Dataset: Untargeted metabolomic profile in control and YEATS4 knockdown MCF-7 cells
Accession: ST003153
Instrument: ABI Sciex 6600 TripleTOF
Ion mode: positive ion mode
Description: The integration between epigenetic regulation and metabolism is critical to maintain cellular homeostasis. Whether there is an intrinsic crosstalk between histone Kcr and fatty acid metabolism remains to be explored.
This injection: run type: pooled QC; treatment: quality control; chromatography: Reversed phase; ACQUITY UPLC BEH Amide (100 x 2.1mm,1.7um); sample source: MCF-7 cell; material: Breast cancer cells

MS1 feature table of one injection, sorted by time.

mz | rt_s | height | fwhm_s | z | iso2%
77.040 | 278 | 6.4e3 | 4 | - | -
753.407 | 278 | 5.7e3 | 4 | 1 | -
264.080 | 278 | 4.3e3 | 4 | - | -
109.067 | 278 | 3.5e3 | 3 | - | -
107.052 | 278 | 3.5e3 | 4 | - | -
117.061 | 278 | 2.3e3 | 4 | - | -
265.084 | 278 | 1.7e3 | 5 | - | -
261.145 | 279 | 7.2e3 | 5 | - | -
583.331 | 279 | 3.5e3 | 3 | - | -
561.345 | 279 | 2.9e3 | 3 | - | -
288.108 | 279 | 2.6e3 | 4 | - | -
175.125 | 279 | 2.5e3 | 8 | - | -
112.090 | 279 | 2.4e3 | 4 | - | -
244.116 | 279 | 1.7e3 | 3 | - | -
181.535 | 279 | 1.7e3 | 4 | - | -
284.111 | 279 | 1.1e4 | 3 | - | -
342.075 | 279 | 8.9e3 | 2 | - | -
246.153 | 279 | 8.5e3 | 3 | 1 | -
197.066 | 279 | 4.7e3 | 9 | - | -
466.167 | 279 | 3.7e3 | 3 | 1 | -
530.165 | 279 | 3.5e3 | 2 | - | -
200.083 | 279 | 3.4e3 | 3 | - | -
359.137 | 279 | 2.4e3 | 6 | - | -
224.992 | 279 | 2.2e3 | 3 | - | -
327.119 | 279 | 1.7e3 | 4 | - | -
339.178 | 279 | 1.6e3 | 4 | - | -
228.141 | 279 | 1.5e3 | 3 | - | -
84.046 | 280 | 1.5e4 | 3 | - | -
452.083 | 280 | 1.0e4 | 3 | - | -
168.002 | 280 | 6.3e3 | 3 | - | -
299.102 | 280 | 5.8e3 | 4 | - | -
478.131 | 280 | 5.6e3 | 3 | - | -
293.022 | 280 | 4.4e3 | 3 | - | -
366.179 | 280 | 3.5e3 | 3 | - | -
628.299 | 280 | 2.7e3 | 4 | 1 | -
152.075 | 280 | 2.4e3 | 9 | - | -
440.119 | 280 | 1.9e3 | 3 | - | -
401.254 | 281 | 1.4e4 | 4 | - | -
202.078 | 281 | 7.9e3 | 3 | - | -
201.094 | 281 | 4.2e3 | 3 | - | -
423.238 | 281 | 3.8e3 | 5 | 1 | -
439.211 | 281 | 2.0e3 | 4 | - | -
645.310 | 281 | 1.9e3 | 4 | 1 | -
383.204 | 281 | 1.8e3 | 3 | 1 | -
303.097 | 282 | 1.4e4 | 3 | - | -
276.191 | 282 | 8.5e3 | 4 | - | -
367.095 | 282 | 7.1e3 | 3 | - | -
539.301 | 282 | 4.2e3 | 4 | - | -
156.038 | 282 | 3.9e3 | 10 | - | -
106.052 | 282 | 3.7e3 | 3 | - | -
186.013 | 282 | 2.9e3 | 3 | - | -
311.033 | 282 | 2.2e3 | 3 | - | -
517.317 | 282 | 1.9e3 | 5 | 1 | -
555.276 | 282 | 1.8e3 | 4 | - | -
180.108 | 282 | 5.5e3 | 4 | - | -
121.087 | 282 | 3.3e3 | 4 | - | -
363.104 | 282 | 1.9e3 | 12 | - | -
166.091 | 283 | 1.4e4 | 6 | 1 | -
245.159 | 283 | 7.6e3 | 4 | - | -
287.137 | 283 | 4.2e3 | 8 | - | -
208.071 | 283 | 3.5e3 | 3 | - | -
314.035 | 283 | 2.8e3 | 9 | - | -
357.228 | 283 | 2.0e3 | 4 | - | -
211.082 | 283 | 2.0e3 | 9 | - | -
169.102 | 283 | 1.6e3 | 9 | - | -
256.974 | 284 | 8.4e3 | 7 | - | -
124.028 | 284 | 5.8e3 | 7 | - | -
252.061 | 284 | 1.5e3 | 9 | - | -
230.077 | 285 | 6.0e3 | 5 | - | -
238.045 | 285 | 3.9e3 | 8 | - | -
214.962 | 285 | 2.3e3 | 7 | - | -
214.100 | 285 | 1.5e3 | 5 | - | -
302.105 | 285 | 5.4e3 | 3 | - | -
220.036 | 285 | 4.5e3 | 6 | - | -
279.169 | 285 | 3.4e3 | 14 | - | -
369.094 | 285 | 2.8e3 | 5 | - | -
272.023 | 285 | 2.5e3 | 7 | - | -
246.155 | 285 | 2.1e3 | 8 | - | -
495.239 | 285 | 1.7e3 | 5 | - | -
203.512 | 286 | 1.3e4 | 5 | 1 | -
444.285 | 286 | 8.1e3 | 2 | - | -
226.113 | 286 | 7.3e3 | 4 | 1 | -
307.235 | 286 | 6.2e3 | 3 | - | -
167.036 | 286 | 5.8e3 | 3 | - | -
248.035 | 286 | 2.9e3 | 8 | - | -
371.097 | 286 | 2.0e3 | 6 | - | -
465.301 | 286 | 1.6e3 | 3 | - | -
60.082 | 287 | 2.4e3 | 5 | - | -
261.065 | 287 | 1.6e3 | 5 | - | -
180.984 | 287 | 1.6e3 | 7 | - | -
200.054 | 287 | 3.1e3 | 7 | - | -
268.114 | 287 | 2.7e3 | 2 | - | -
319.112 | 287 | 1.9e3 | 5 | - | -
208.177 | 287 | 1.8e3 | 9 | - | -
172.948 | 287 | 1.8e3 | 5 | - | -
184.091 | 287 | 1.5e3 | 7 | - | -
295.104 | 287 | 1.5e3 | 9 | - | -
243.180 | 288 | 1.3e4 | 3 | - | -
141.070 | 288 | 1.2e4 | 4 | - | -
175.077 | 288 | 7.9e3 | 2 | - | -
